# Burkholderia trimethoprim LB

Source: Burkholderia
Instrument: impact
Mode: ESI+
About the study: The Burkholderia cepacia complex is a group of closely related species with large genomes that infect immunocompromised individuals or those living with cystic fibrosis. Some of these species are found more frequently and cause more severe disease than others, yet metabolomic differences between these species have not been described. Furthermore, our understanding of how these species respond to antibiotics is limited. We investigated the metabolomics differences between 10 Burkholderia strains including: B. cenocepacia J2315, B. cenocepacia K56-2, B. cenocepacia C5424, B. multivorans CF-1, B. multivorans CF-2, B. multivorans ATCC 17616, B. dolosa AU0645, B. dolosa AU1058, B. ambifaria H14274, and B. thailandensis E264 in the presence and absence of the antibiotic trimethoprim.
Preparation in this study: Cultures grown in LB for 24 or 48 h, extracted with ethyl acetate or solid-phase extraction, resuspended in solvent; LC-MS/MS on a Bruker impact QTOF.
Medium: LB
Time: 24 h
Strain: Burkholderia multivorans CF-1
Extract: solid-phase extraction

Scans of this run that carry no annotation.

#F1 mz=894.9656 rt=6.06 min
mass/charge    Relative
=============================
894.962        999
872.446        27
872.949        26
326.206        23
873.448        17
466.238        12

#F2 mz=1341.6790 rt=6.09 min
mass/charge    Relative
=============================
1341.678       999
968.496        899
967.995        776
968.998        519
969.501        210
970.003        50

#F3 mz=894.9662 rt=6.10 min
mass/charge    Relative
=============================
894.964        999
872.448        32
872.951        25
326.207        19
466.240        18
873.450        16

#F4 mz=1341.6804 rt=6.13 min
mass/charge    Relative
=============================
1341.679       999
968.498        951
967.996        843
968.999        542
969.501        207
970.004        60

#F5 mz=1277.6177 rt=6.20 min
mass/charge    Relative
=============================
968.498        999
967.997        917
968.999        623
1277.615       601
969.499        236
970.001        66

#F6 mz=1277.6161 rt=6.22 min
mass/charge    Relative
=============================
968.497        999
967.996        890
1277.616       616
968.998        554
969.500        234
970.000        59
1275.626       43

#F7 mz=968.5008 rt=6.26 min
mass/charge    Relative
=============================
968.502        999
945.988        30
946.489        28
946.990        17
959.493        12
613.310        9
959.993        9
894.466        8
958.996        7
947.491        7

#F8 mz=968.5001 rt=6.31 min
mass/charge    Relative
=============================
968.499        999
945.986        22
946.486        22
946.988        13
613.309        9
959.493        8
959.992        6
947.489        6
958.992        5
894.467        5

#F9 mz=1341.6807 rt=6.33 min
mass/charge    Relative
=============================
1341.680       999
968.497        878
967.996        810
968.999        501
969.500        197
970.002        52

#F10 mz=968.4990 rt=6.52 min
mass/charge    Relative
=============================
968.497        999
946.484        15
945.985        12

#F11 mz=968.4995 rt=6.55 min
mass/charge    Relative
=============================
968.497        999
946.485        19
945.987        15
946.986        12

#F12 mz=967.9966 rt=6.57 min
mass/charge    Relative
=============================
967.996        999
946.485        20
945.984        18

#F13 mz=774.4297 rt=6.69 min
mass/charge    Relative
=============================
255.112        999
283.107        516
511.253        329
227.119        309
229.154        222
256.115        152
380.161        119
512.256        95
284.110        68
70.065         45

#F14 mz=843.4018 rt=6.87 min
mass/charge    Relative
=============================
843.399        999
771.413        42

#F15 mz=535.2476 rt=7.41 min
mass/charge    Relative
=============================
213.069        999
535.247        275
214.072        108
212.061        90

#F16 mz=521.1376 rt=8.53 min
mass/charge    Relative
=============================
521.138        999
346.089        978
314.063        599
281.083        583
331.065        541
347.094        253
315.068        182
235.119        176
332.070        143
105.034        139

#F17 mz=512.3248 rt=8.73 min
mass/charge    Relative
=============================
256.169        999
257.172        197
235.119        122
512.323        80

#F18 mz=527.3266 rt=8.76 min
mass/charge    Relative
=============================
256.169        999
272.164        594
257.173        159
273.168        96

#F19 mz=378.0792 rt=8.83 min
mass/charge    Relative
=============================
272.053        999
378.079        654
317.051        321
300.048        277
360.068        199
273.055        196
267.080        128
261.061        99
268.085        84
318.055        72

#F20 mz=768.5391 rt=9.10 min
mass/charge    Relative
=============================
376.259        999
398.241        623
393.285        340
377.263        221
394.287        92

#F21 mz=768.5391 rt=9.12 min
mass/charge    Relative
=============================
376.259        999
398.242        585
393.286        366
377.264        198
394.289        82

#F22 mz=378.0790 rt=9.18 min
mass/charge    Relative
=============================
272.052        999
378.079        928
376.259        462
317.050        350
360.068        288
300.047        249
273.055        202
261.061        93
209.128        82
292.202        79

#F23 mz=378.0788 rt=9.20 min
mass/charge    Relative
=============================
272.053        999
378.079        856
317.050        341
376.259        310
300.048        252
360.068        238
273.056        183
261.061        93
318.054        69
361.072        65

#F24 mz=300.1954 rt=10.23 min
mass/charge    Relative
=============================
300.195        999
212.107        208
184.075        193
173.082        93
172.075        90
198.091        86
298.181        58
186.091        45

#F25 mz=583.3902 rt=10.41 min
mass/charge    Relative
=============================
284.200        999
300.195        628
285.203        208
301.199        113

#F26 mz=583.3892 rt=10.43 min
mass/charge    Relative
=============================
284.201        999
300.196        575
285.204        198
301.199        109

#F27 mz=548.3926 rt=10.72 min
mass/charge    Relative
=============================
308.219        999
263.161        256
309.222        173

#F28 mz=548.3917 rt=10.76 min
mass/charge    Relative
=============================
308.219        999
263.162        214
309.223        139
213.123        95

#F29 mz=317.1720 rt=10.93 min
mass/charge    Relative
=============================
120.080        999
317.171        783
166.086        704
103.054        57

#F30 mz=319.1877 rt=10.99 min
mass/charge    Relative
=============================
319.188        999
120.081        540
166.086        430
317.172        79
121.084        34
167.088        33

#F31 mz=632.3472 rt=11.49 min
mass/charge    Relative
=============================
329.172        999
307.190        512
479.254        287
479.756        164
167.034        136
330.175        117
308.193        115
167.143        98
347.182        88
335.169        81

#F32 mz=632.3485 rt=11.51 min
mass/charge    Relative
=============================
329.171        999
307.189        537
479.253        287
479.755        174
167.033        139
330.175        118
308.192        109
167.142        101
347.182        86
335.168        73

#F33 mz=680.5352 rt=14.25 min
mass/charge    Relative
=============================
353.266        999
350.258        311
515.395        197
354.269        175
115.086        165
350.759        137
515.896        126
231.143        67
351.301        56
516.398        54

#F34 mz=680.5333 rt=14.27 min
mass/charge    Relative
=============================
353.266        999
350.257        340
115.086        212
515.394        186
354.269        159
350.760        123
515.895        121
231.142        85
351.300        84
369.314        55

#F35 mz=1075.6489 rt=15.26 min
mass/charge    Relative
=============================
549.318        999
550.321        324
505.329        249
506.333        58
551.324        58

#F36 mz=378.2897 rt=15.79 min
mass/charge    Relative
=============================
378.288        999
341.305        340
131.002        324
267.267        287
112.028        250
342.309        203
323.225        196
359.317        150
85.101         117

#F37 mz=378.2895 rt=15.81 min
mass/charge    Relative
=============================
378.289        999
131.001        296
341.304        260
267.270        255
95.086         181
323.225        176
112.028        157
109.101        127

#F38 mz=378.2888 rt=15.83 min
mass/charge    Relative
=============================
378.288        999
341.304        400
323.225        264
131.001        247
112.029        242
267.269        229
341.236        179
95.086         177
85.101         148
359.315        148

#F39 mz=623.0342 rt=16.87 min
mass/charge    Relative
=============================
623.031        999
540.009        737
477.991        403
475.995        368
393.972        315
558.019        297
115.086        278
413.980        256
415.973        220

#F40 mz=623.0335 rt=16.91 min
mass/charge    Relative
=============================
623.031        999
540.007        704
477.990        382
558.018        336
393.972        314
331.955        251
415.973        201
115.087        199
413.979        193

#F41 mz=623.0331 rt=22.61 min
mass/charge    Relative
=============================
623.033        999
540.008        785
393.972        522
477.993        415
455.988        390

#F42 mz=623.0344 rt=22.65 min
mass/charge    Relative
=============================
623.030        999
540.004        870
477.992        447
455.986        362
475.994        351
413.978        345

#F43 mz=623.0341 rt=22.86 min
mass/charge    Relative
=============================
623.032        999
540.006        851
477.990        424
413.978        319
475.993        305

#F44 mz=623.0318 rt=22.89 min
mass/charge    Relative
=============================
623.031        999
540.006        829
393.971        366
475.994        356
455.986        309

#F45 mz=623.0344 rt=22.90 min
mass/charge    Relative
=============================
623.030        999
540.005        796
393.970        357
477.991        333
415.974        312
475.992        291
331.954        287

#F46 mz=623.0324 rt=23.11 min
mass/charge    Relative
=============================
623.031        999
540.009        795
477.989        463
393.972        456
475.995        381
558.017        344
455.988        257

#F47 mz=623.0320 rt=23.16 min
mass/charge    Relative
=============================
623.032        999
540.006        774
393.970        377
477.991        371
331.953        277
413.975        246
351.960        235

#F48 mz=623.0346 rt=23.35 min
mass/charge    Relative
=============================
623.032        999
540.006        880
477.988        451
558.016        448
393.971        439
475.994        429
455.987        275
413.976        274
